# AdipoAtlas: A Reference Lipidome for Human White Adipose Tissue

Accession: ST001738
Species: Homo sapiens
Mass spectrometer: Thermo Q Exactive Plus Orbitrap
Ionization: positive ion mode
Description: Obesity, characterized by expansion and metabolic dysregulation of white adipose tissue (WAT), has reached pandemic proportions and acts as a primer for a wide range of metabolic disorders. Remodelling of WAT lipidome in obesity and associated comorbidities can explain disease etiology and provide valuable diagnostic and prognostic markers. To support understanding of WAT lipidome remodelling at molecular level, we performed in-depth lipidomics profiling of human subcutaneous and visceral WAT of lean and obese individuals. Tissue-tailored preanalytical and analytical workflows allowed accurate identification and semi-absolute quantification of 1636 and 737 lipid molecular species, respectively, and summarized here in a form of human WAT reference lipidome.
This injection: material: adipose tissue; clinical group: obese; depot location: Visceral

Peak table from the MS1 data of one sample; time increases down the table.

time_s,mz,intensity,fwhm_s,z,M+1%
41,256.227,1.4e6,11,-,-
41,559.313,1.4e6,8,-,-
41,169.122,1.4e6,8,-,-
41,364.357,1.4e6,7,-,-
41,665.460,1.3e6,9,-,-
41,633.638,1.3e6,7,-,-
41,453.325,1.3e6,9,-,-
41,617.512,1.2e6,4,-,-
41,768.708,1.2e6,4,-,-
41,293.248,1.1e6,6,-,-
41,834.755,1.1e6,5,-,-
41,474.306,2.7e6,8,-,-
41,620.598,2.5e6,8,-,-
41,306.264,2.2e6,7,-,-
41,323.222,2.2e6,8,-,-
41,281.139,2.1e6,8,-,-
41,443.298,1.7e6,9,-,-
41,376.306,1.6e6,9,-,-
41,305.269,1.6e6,9,-,-
41,289.216,1.6e6,8,-,-
41,425.287,1.5e6,6,-,-
41,213.149,1.4e6,7,-,-
41,487.324,1.3e6,8,-,-
41,377.290,1.2e6,9,-,-
41,283.149,1.2e6,6,-,-
41,207.138,1.2e6,6,-,-
41,537.508,1.1e6,3,-,-
41,666.492,1.0e6,4,-,-
41,279.217,1.0e6,7,-,-
41,836.770,1.0e6,4,-,-
42,219.174,2.6e6,8,-,-
42,422.348,2.6e6,9,-,-
42,172.097,2.6e6,10,-,-
42,225.196,2.5e6,8,-,-
42,237.185,2.3e6,8,-,-
42,305.248,2.1e6,8,-,-
42,225.149,2.1e6,8,-,-
42,404.350,2.1e6,8,-,-
42,386.350,2.0e6,7,-,-
42,377.326,2.0e6,8,-,-
